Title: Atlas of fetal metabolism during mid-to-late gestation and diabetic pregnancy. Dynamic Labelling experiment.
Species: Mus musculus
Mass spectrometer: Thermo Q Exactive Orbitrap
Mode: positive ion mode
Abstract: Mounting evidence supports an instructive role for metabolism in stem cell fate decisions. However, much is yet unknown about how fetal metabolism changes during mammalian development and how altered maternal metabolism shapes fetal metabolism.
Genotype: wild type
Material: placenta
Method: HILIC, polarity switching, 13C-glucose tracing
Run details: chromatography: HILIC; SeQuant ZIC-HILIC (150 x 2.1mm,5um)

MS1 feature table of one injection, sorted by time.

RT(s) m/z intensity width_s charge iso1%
1557 212.1052 1.3e4 40 - -
1557 212.1083 5.5e3 37 - -
1557 150.1122 3.3e3 127 - -
1557 195.1741 3.0e3 30 - -
1557 318.1539 2.7e3 50 - -
1557 167.1428 2.7e3 124 - -
1557 295.1644 2.5e3 84 - -
1557 232.1174 2.5e3 33 - -
1557 231.1336 2.3e3 27 - -
1557 129.1274 2.2e3 77 - -
1557 222.1482 2.1e3 40 - -
1557 299.1595 2.0e3 14 - -
1560 95.0607 5.4e4 57 - -
1560 101.0712 3.2e3 231 - -
1560 146.0810 2.5e3 20 - -
1560 87.0445 2.3e3 33 - -
1567 95.0859 9.0e4 17 - -
1567 429.0586 2.5e4 44 1 27
1567 112.2073 2.0e3 50 - -
1570 112.0952 3.9e3 130 - -
1570 214.2526 3.5e3 37 - -
1570 195.1127 2.7e3 33 - -
1574 212.0863 1.4e4 147 - -
1574 112.1003 5.5e3 30 - -
1574 218.1018 2.9e3 77 - -
1574 283.1739 2.7e3 81 - -
1574 237.1843 2.3e3 20 - -
1577 91.0546 2.2e4 23 - -
1577 158.1901 7.3e3 60 - -
1577 174.1850 5.5e3 37 - -
1577 482.4034 3.3e3 60 - -
1577 141.1384 3.0e3 214 - -
1577 438.3774 2.9e3 50 - -
1577 130.0651 2.8e3 50 - -
1577 145.9853 2.8e3 34 - -
1577 271.2260 2.6e3 40 - -
1580 186.2213 7.7e4 117 - -
1580 177.0908 3.0e3 34 - -
1580 299.2573 2.8e3 70 - -
1580 328.2010 2.7e3 130 - -
1580 169.0719 2.2e3 34 - -
1580 302.1378 2.1e3 40 - -
1584 150.0911 2.6e3 67 - -
1584 170.0810 2.5e3 64 - -
1584 151.0752 2.5e3 14 - -
1587 149.1323 2.5e3 60 - -
1587 113.0904 2.4e3 24 - -
1590 187.2246 1.0e4 111 - -
1590 463.1455 3.5e3 33 - -
1590 112.1298 3.4e3 37 - -
1590 181.1584 2.6e3 30 - -
1594 95.0859 9.5e4 64 - -
1594 254.1743 2.3e3 40 - -
1597 95.0607 5.1e4 27 - -
1597 90.0917 5.0e4 27 - -
1597 209.1534 3.7e3 238 - -
1597 181.0857 3.4e3 50 - -
1597 179.1063 2.6e3 34 - -
1597 394.1880 2.6e3 174 - -
1597 108.0447 2.2e3 20 - -
1604 136.0214 4.1e4 50 - -
1604 87.0445 2.9e3 33 - -
1604 227.0908 2.7e3 63 - -
1604 148.1118 2.7e3 33 - -
1607 144.9819 4.7e4 120 1 5
1607 155.1176 3.8e3 80 - -
1607 98.0716 2.9e3 53 - -
1607 162.0759 2.8e3 57 - -
1607 315.0790 2.3e3 60 - -
1607 121.0649 2.3e3 23 - -
1610 90.0917 5.0e4 13 - -
1610 615.9884 2.5e3 30 - -
1614 278.9022 2.7e3 37 - -
1617 112.1085 4.1e4 134 1 7
1617 213.1480 2.9e3 23 - -
1617 395.9187 2.9e3 27 - -
1617 193.1221 2.6e3 30 - -
1617 260.9059 2.6e3 33 - -
1617 486.8488 2.0e3 33 - -
1620 334.1109 3.1e3 47 - -
1620 340.3199 2.6e3 33 - -
1624 249.1845 2.9e3 23 - -
1624 258.1526 2.7e3 23 - -
1627 185.1282 2.3e3 50 - -
1630 90.0917 5.1e4 20 - -
1630 112.1216 4.7e3 171 - -
1630 197.1169 3.0e3 90 - -
1630 126.1025 3.0e3 70 - -
1630 262.1236 2.9e3 20 - -
1630 280.1617 2.6e3 64 - -
1630 133.0858 2.3e3 43 - -
1634 112.0761 7.6e3 23 - -
1634 112.1006 5.1e3 37 - -
1634 271.2259 3.0e3 37 - -
1634 204.1228 2.9e3 43 - -
1634 139.0864 2.8e3 67 - -
1634 223.0959 2.3e3 47 - -
1637 460.0336 2.5e3 23 - -
1637 254.1494 2.0e3 27 - -
1640 212.0810 7.2e3 37 - -
